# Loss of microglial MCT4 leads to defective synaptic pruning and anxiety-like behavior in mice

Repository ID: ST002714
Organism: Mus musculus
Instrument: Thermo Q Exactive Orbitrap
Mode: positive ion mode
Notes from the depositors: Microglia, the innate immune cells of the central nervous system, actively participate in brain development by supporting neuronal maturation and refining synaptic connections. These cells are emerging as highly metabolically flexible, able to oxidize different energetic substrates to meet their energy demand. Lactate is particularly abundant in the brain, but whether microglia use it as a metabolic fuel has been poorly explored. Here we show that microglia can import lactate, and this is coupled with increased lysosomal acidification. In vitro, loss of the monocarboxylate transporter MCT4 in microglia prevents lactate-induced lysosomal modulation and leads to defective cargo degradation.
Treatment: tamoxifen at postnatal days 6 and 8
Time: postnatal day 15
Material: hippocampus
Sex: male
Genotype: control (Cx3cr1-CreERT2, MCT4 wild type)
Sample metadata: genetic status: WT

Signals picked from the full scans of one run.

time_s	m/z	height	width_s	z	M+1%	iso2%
30	113.960	1.5e5	12	-	-	-
30	141.953	5.6e4	11	-	-	-
30	137.096	4.6e4	10	-	-	-
30	85.029	4.1e4	7	-	-	-
30	123.965	4.0e4	5	-	-	-
30	211.170	3.6e4	10	-	-	-
30	171.138	3.2e4	5	-	-	-
30	167.006	3.0e4	3	-	-	-
30	260.924	3.0e4	4	-	-	-
30	318.887	3.0e4	2	-	-	-
30	137.060	2.8e4	2	-	-	-
31	348.071	3.8e4	9	-	-	-
31	117.970	3.8e4	5	-	-	-
31	125.961	3.6e4	16	-	-	-
31	231.971	3.5e4	10	-	-	-
31	113.970	3.2e4	3	-	-	-
31	104.532	4.4e4	3	-	-	-
31	131.970	4.2e4	2	-	-	-
31	124.039	6.6e4	8	-	-	-
32	195.122	3.7e4	3	-	-	-
32	88.525	4.0e4	3	-	-	-
32	109.065	3.4e4	8	-	-	-
32	166.991	4.2e4	4	-	-	-
33	115.029	4.6e4	11	-	-	-
33	131.082	4.5e4	20	-	-	-
33	119.026	4.1e4	3	-	-	-
33	94.521	3.2e4	1	-	-	-
33	199.076	3.1e4	3	-	-	-
33	275.960	3.1e4	3	-	-	-
33	138.055	3.1e4	4	-	-	-
33	72.937	2.8e5	18	-	-	-
33	89.008	8.9e4	5	-	-	-
33	83.063	7.6e4	9	-	-	-
33	112.510	4.4e4	11	-	-	-
33	188.458	4.0e4	2	-	-	-
33	102.038	3.9e4	2	-	-	-
33	339.860	3.7e4	2	-	-	-
33	151.983	3.5e4	2	-	-	-
33	127.972	3.4e4	4	-	-	-
33	100.112	3.3e4	3	-	-	-
33	122.060	2.6e4	2	-	-	-
33	102.115	1.3e5	2	-	-	-
33	93.602	1.1e5	2	-	-	-
33	85.089	6.8e4	2	-	-	-
33	141.953	5.3e4	4	-	-	-
33	188.979	3.9e4	2	-	-	-
33	93.016	3.7e4	9	-	-	-
34	305.148	7.5e4	1	-	-	-
34	112.520	5.4e4	5	-	-	-
34	197.154	4.4e4	11	-	-	-
34	127.112	4.2e4	12	-	-	-
34	68.993	3.6e5	5	-	-	-
34	111.522	1.4e5	5	-	-	-
34	65.073	1.1e5	2	-	-	-
34	182.979	9.5e4	11	-	-	-
34	160.181	9.5e4	1	-	-	-
34	100.014	8.1e4	5	-	-	-
34	161.970	6.9e4	5	-	-	-
34	265.145	6.3e4	1	-	-	-
34	141.965	6.0e4	3	-	-	-
34	155.071	4.2e4	23	-	-	-
34	287.889	6.3e5	3	-	-	-
34	208.087	3.0e5	2	-	-	-
34	202.228	2.8e5	2	-	-	-
34	112.112	2.1e5	2	-	-	-
34	154.985	1.4e5	6	-	-	-
34	182.977	1.3e5	26	-	-	-
34	133.975	1.2e5	4	-	-	-
34	210.085	1.2e5	1	-	-	-
34	101.618	6.8e4	2	-	-	-
34	147.163	6.8e4	2	-	-	-
34	143.981	6.0e4	10	-	-	-
34	183.982	5.5e4	4	-	-	-
34	188.212	5.0e4	1	-	-	-
34	98.961	4.5e4	4	-	-	-
34	136.076	4.5e4	17	-	-	-
34	182.996	4.4e4	5	-	-	-
34	143.963	4.4e4	3	-	-	-
34	155.001	4.2e4	8	-	-	-
35	105.520	5.3e4	4	-	-	-
35	90.009	3.3e5	36	-	-	-
35	112.520	6.1e4	2	-	-	-
35	74.032	5.2e5	1	-	-	-
35	91.543	4.4e5	2	-	-	-
35	111.010	2.8e5	2	-	-	-
35	96.535	1.1e5	2	-	-	-
35	155.502	9.0e4	2	-	-	-
35	182.962	6.5e4	3	-	-	-
36	74.531	6.6e5	2	-	-	-
36	101.025	6.3e5	2	-	-	-
36	255.939	6.2e5	2	1	15	13
36	192.062	6.0e5	2	-	-	-
36	169.046	5.4e5	2	-	-	-
36	185.984	5.2e5	3	-	-	-
36	296.966	4.6e5	2	-	-	-
36	265.016	4.4e5	2	-	-	-
36	95.546	4.3e5	2	-	-	-
36	242.000	4.3e5	2	-	-	-
36	203.007	4.1e5	2	-	-	-
36	114.558	4.0e5	2	-	-	-
36	103.050	3.4e5	3	-	-	-
36	142.052	3.2e5	2	-	-	-
36	207.986	3.0e5	2	-	-	-
36	149.598	2.8e5	2	-	-	-
36	166.065	2.7e5	2	-	-	-
36	190.979	2.4e5	3	-	-	-
36	105.003	2.0e5	2	-	-	-
36	273.949	2.0e5	2	-	-	-
36	120.033	1.9e5	2	-	-	-
36	239.966	1.9e5	2	-	-	-
36	165.067	1.8e5	2	-	-	-
36	179.991	1.7e5	2	-	-	-
36	119.036	1.6e5	2	-	-	-
36	159.149	1.5e5	2	-	-	-
36	71.530	1.4e5	2	-	-	-
36	122.520	1.4e5	2	-	-	-
36	165.051	1.4e5	2	-	-	-
36	126.595	1.3e5	2	-	-	-
36	91.006	1.2e5	3	-	-	-
36	257.977	1.2e5	2	-	-	-
36	280.993	1.2e5	2	-	-	-
36	272.942	1.1e5	3	-	-	-
36	86.993	1.1e5	2	-	-	-
36	157.046	1.0e5	2	-	-	-
36	204.957	1.0e5	3	-	-	-
36	244.947	9.8e4	2	-	-	-
36	180.062	9.5e4	2	-	-	-
36	92.541	9.1e4	2	-	-	-
36	298.188	9.0e4	3	-	-	-
36	171.044	8.9e4	1	-	-	-
36	225.996	8.7e4	2	-	-	-
36	148.028	8.5e4	2	-	-	-
36	177.996	8.2e4	2	-	-	-
36	194.060	7.7e4	1	-	-	-
36	112.021	7.6e4	2	-	-	-
36	95.543	6.7e4	1	-	-	-
36	298.963	6.1e4	1	-	-	-
36	282.900	6.0e4	1	-	-	-
36	68.982	5.5e4	1	-	-	-
36	143.959	5.5e4	4	-	-	-
36	232.923	5.3e4	2	-	-	-
36	74.033	4.9e5	2	-	-	-
36	109.076	2.6e5	2	-	-	-
36	90.507	1.6e5	5	-	-	-
36	149.953	1.5e5	3	-	-	-
36	192.976	1.4e5	2	-	-	-
36	144.957	1.2e5	3	-	-	-
36	194.975	1.0e5	2	-	-	-
36	127.123	5.6e4	1	-	-	-
36	144.102	2.0e5	2	-	-	-
36	99.044	1.1e5	2	-	-	-
36	136.051	6.8e4	1	-	-	-
37	227.114	5.9e5	2	-	-	-
37	188.176	5.5e5	3	-	-	-
37	133.097	5.5e5	1	-	-	-
37	161.129	5.2e5	3	-	-	-
37	224.103	4.8e5	2	-	-	-
37	298.097	4.5e5	1	-	-	-
37	198.088	4.3e5	2	-	-	-
37	241.129	4.0e5	2	-	-	-
37	116.071	3.7e5	2	-	-	-
37	129.102	2.8e5	2	-	-	-
37	182.056	2.5e5	2	-	-	-
37	200.076	2.5e5	1	-	-	-
37	247.038	2.3e5	1	-	-	-
37	114.562	1.5e5	1	-	-	-
37	121.570	1.4e5	2	-	-	-
37	136.062	9.1e4	3	-	-	-
37	119.563	7.9e4	1	-	-	-
37	110.071	5.5e5	2	-	-	-
37	236.908	2.9e5	2	-	-	-
37	220.935	1.7e5	2	-	-	-
37	178.059	6.7e5	2	-	-	-
37	320.869	6.2e5	2	-	-	-
37	304.895	4.5e5	2	-	-	-
37	197.101	3.4e5	2	-	-	-
37	200.041	3.2e5	2	-	-	-
37	388.856	2.7e5	2	-	-	-
37	65.061	2.0e5	2	-	-	-
37	229.155	1.9e5	2	-	-	-
37	185.069	1.7e5	3	-	-	-
37	196.878	1.2e5	1	-	-	-
38	216.015	6.9e5	2	-	-	-
38	614.811	6.3e5	1	-	-	-
38	336.843	5.8e5	1	-	-	-
38	782.734	5.8e5	1	-	-	-
38	223.025	5.5e5	1	-	-	-
38	530.849	4.6e5	1	-	-	-
38	205.155	4.6e5	2	-	-	-
38	231.989	4.4e5	1	-	-	-
38	352.816	4.3e5	1	-	-	-
38	268.855	3.9e5	1	-	-	-
38	328.885	3.9e5	1	-	-	-
38	446.888	3.8e5	1	-	-	-
38	201.089	3.6e5	2	-	-	-
38	682.798	2.9e5	1	-	-	-
38	194.033	2.8e5	2	-	-	-
38	488.791	2.8e5	1	-	-	-
38	472.818	2.7e5	1	-	-	-
38	404.830	2.7e5	1	-	-	-
38	246.181	2.4e5	2	-	-	-
38	598.837	2.4e5	1	-	-	-
38	548.822	2.3e5	1	-	-	-
38	420.804	2.0e5	1	-	-	-
38	504.765	1.6e5	1	-	-	-
38	540.805	1.6e5	1	-	-	-
38	556.779	1.6e5	1	-	-	-
38	374.974	1.5e5	1	-	-	-
38	572.753	1.3e5	1	-	-	-
38	338.841	1.2e5	1	-	-	-
38	640.741	1.1e5	1	-	-	-
38	265.112	6.4e5	1	-	-	-
38	213.075	6.1e5	2	-	-	-
38	564.795	5.2e5	1	-	-	-
38	480.834	5.1e5	1	-	-	-
38	235.057	4.7e5	2	-	-	-
38	251.031	3.7e5	1	-	-	-
38	632.783	3.0e5	1	-	-	-
38	396.872	2.5e5	1	-	-	-
38	108.949	2.5e5	1	-	-	-
38	260.197	1.7e5	2	-	-	-
38	166.951	1.0e5	1	-	-	-
38	113.107	9.0e4	2	-	-	-
38	158.093	7.6e4	2	-	-	-
39	345.078	1.3e5	1	-	-	-
39	223.075	6.7e5	3	-	-	-
39	420.015	5.9e5	2	-	-	-
39	289.023	5.5e5	3	-	-	-
39	419.087	5.3e5	2	-	-	-
39	152.032	5.2e5	1	-	-	-
39	310.974	5.1e5	2	-	-	-
39	207.998	4.5e5	3	-	-	-
39	224.027	4.1e5	1	-	-	-
39	399.145	3.4e5	2	-	-	-
39	326.948	3.4e5	1	-	-	-
39	291.130	2.9e5	3	-	-	-
39	294.073	2.7e5	3	-	-	-
39	545.029	2.3e5	2	-	-	-
39	261.030	2.2e5	1	-	-	-
39	159.025	2.1e5	1	-	-	-
39	181.980	1.5e5	1	-	-	-
39	68.050	6.6e5	1	-	-	-
39	392.055	6.5e5	2	-	-	-
39	288.992	6.3e5	2	-	-	-
39	304.956	6.3e5	3	-	-	-
39	331.070	6.2e5	3	-	-	-
39	451.963	5.9e5	2	-	-	-
39	215.070	5.6e5	2	-	-	-
39	541.018	5.6e5	2	-	-	-
39	272.091	5.3e5	1	-	-	-
39	347.044	4.9e5	2	-	-	-
39	325.092	4.9e5	2	-	-	-
39	376.051	4.9e5	2	-	-	-
39	501.066	4.6e5	1	-	-	-
39	288.096	4.5e5	2	-	-	-
39	539.109	4.3e5	2	-	-	-
39	430.012	4.2e5	2	-	-	-
39	555.026	4.2e5	2	-	-	-
39	82.065	4.0e5	2	-	-	-
39	560.076	3.4e5	1	-	-	-
39	489.115	3.2e5	3	-	-	-
39	400.028	3.0e5	2	-	-	-
39	288.984	2.4e5	2	-	-	-
40	152.014	5.9e5	3	-	-	-
40	132.520	5.6e5	3	-	-	-
40	561.003	5.3e5	2	-	-	-
40	131.034	5.0e5	1	-	-	-
40	108.011	4.4e5	3	-	-	-
40	456.084	4.2e5	2	-	-	-
40	295.057	4.1e5	2	-	-	-
40	279.048	3.9e5	3	-	-	-
40	127.021	3.9e5	2	-	-	-
40	345.983	3.8e5	2	-	-	-
40	545.086	3.8e5	2	-	-	-
40	85.028	2.8e5	2	-	-	-
40	311.022	2.1e5	2	-	-	-
40	246.022	2.0e5	3	-	-	-
40	360.005	2.0e5	3	-	-	-
40	192.024	1.7e5	3	-	-	-
40	278.146	5.9e5	1	-	-	-
40	157.061	5.5e5	2	-	-	-
40	326.994	5.5e5	2	-	-	-
40	452.009	5.5e5	2	-	-	-
40	204.996	5.4e5	3	-	-	-
40	289.079	4.9e5	2	-	-	-
40	167.049	4.7e5	3	-	-	-
40	253.032	4.1e5	2	-	-	-
40	158.962	3.8e5	3	-	-	-
40	283.045	3.6e5	3	-	-	-
40	304.997	3.1e5	3	-	-	-
40	193.033	2.8e5	3	-	-	-
40	216.063	2.3e5	3	-	-	-
40	298.993	6.1e5	2	-	-	-
40	121.012	3.4e5	3	-	-	-
41	324.059	5.0e5	3	-	-	-
41	457.166	2.9e5	1	-	-	-
41	112.896	1.5e5	4	-	-	-
41	261.994	4.3e5	3	-	-	-
41	292.103	4.2e5	1	-	-	-
41	408.090	2.4e5	2	-	-	-
41	386.026	6.3e5	1	-	-	-
41	149.941	4.4e5	4	-	-	-
41	243.074	2.4e5	5	-	-	-
41	134.027	4.2e5	1	-	-	-
41	325.043	4.2e5	5	-	-	-
42	187.108	5.5e5	1	-	-	-
42	245.113	4.6e5	1	-	-	-
42	231.098	2.9e5	2	-	-	-
42	174.088	2.7e5	1	-	-	-
42	129.018	6.4e5	2	-	-	-
42	217.130	5.6e5	2	-	-	-
42	231.170	4.9e5	2	-	-	-
42	233.113	4.4e5	2	-	-	-
42	224.128	4.4e5	2	-	-	-
42	193.068	4.4e5	2	-	-	-
42	148.097	4.0e5	2	-	-	-
42	233.059	3.8e5	1	-	-	-
42	282.120	3.6e5	2	-	-	-
42	265.085	3.6e5	2	-	-	-
42	261.144	3.1e5	1	-	-	-
42	123.051	2.7e5	1	-	-	-
42	148.043	2.4e5	2	-	-	-
42	449.110	2.0e5	1	-	-	-
42	166.087	1.8e5	1	-	-	-
42	211.069	1.6e5	2	-	-	-
42	149.526	1.3e5	4	-	-	-
42	76.020	1.3e5	1	-	-	-
42	125.060	1.1e5	11	-	-	-
42	218.139	6.4e5	2	-	-	-
42	104.053	6.0e5	1	-	-	-
42	245.077	5.4e5	2	-	-	-
42	262.165	4.6e5	1	-	-	-
42	151.062	4.5e5	1	-	-	-
42	406.007	4.3e5	2	-	-	-
42	354.989	3.7e5	2	-	-	-
42	195.521	3.7e5	3	-	-	-
42	189.040	3.6e5	3	-	-	-
42	405.023	3.4e5	4	-	-	-
42	242.087	3.4e5	3	-	-	-
42	256.103	3.2e5	2	-	-	-
42	137.516	3.1e5	3	-	-	-
42	369.963	2.6e5	4	-	-	-
42	152.055	2.6e5	2	-	-	-
42	487.026	2.5e5	2	-	-	-
42	190.054	2.5e5	2	-	-	-
42	162.022	2.5e5	1	-	-	-
42	390.034	2.5e5	3	-	-	-
42	410.107	2.4e5	1	-	-	-
42	389.050	2.4e5	4	-	-	-
42	524.103	2.3e5	2	-	-	-
42	190.071	2.2e5	2	-	-	-
42	459.987	2.2e5	2	-	-	-
42	97.029	2.1e5	9	-	-	-
42	208.134	2.1e5	2	-	-	-
42	215.139	1.9e5	2	-	-	-
42	267.059	1.8e5	1	-	-	-
42	278.033	1.8e5	2	-	-	-
42	77.021	1.7e5	6	-	-	-
42	166.015	1.5e5	2	-	-	-
42	216.010	1.4e5	1	-	-	-
42	236.977	1.3e5	2	-	-	-
42	212.053	1.3e5	3	-	-	-
42	122.097	1.2e5	1	-	-	-
42	101.060	1.2e5	3	-	-	-
42	115.075	1.2e5	28	-	-	-
42	278.065	1.0e5	2	-	-	-
43	313.012	6.9e5	3	-	-	-
43	157.010	6.1e5	3	-	-	-
43	260.992	4.0e5	3	-	-	-
43	177.523	3.5e5	4	-	-	-
43	284.134	3.0e5	3	-	-	-
43	362.011	2.6e5	4	-	-	-
43	323.052	1.3e5	2	-	-	-
43	127.039	1.1e5	6	-	-	-
43	265.951	4.0e5	3	-	-	-
43	235.993	3.7e5	3	-	-	-
43	261.037	1.9e5	5	-	-	-
43	147.113	1.8e5	4	-	-	-
43	123.515	1.7e5	2	-	-	-
43	318.945	1.3e5	2	-	-	-
43	213.983	5.2e5	4	-	-	-
43	113.000	2.7e5	4	-	-	-
43	90.008	2.1e5	1	-	-	-
43	223.963	2.0e5	6	-	-	-
43	163.956	2.0e5	3	-	-	-
43	367.150	1.8e5	3	-	-	-
43	120.966	1.6e5	7	-	-	-
43	221.004	1.6e5	4	-	-	-
43	171.006	1.6e5	8	-	-	-
43	131.011	1.4e5	5	-	-	-
43	215.980	1.4e5	4	-	-	-
43	312.963	1.3e5	4	-	-	-
43	80.948	9.0e4	2	-	-	-
43	204.996	8.6e4	2	-	-	-
44	88.076	6.0e5	9	-	-	-
44	283.019	4.6e5	6	-	-	-
44	291.907	3.4e5	7	-	-	-
44	368.978	2.7e5	6	-	-	-
44	229.907	2.3e5	4	-	-	-
44	311.979	2.0e5	9	-	-	-
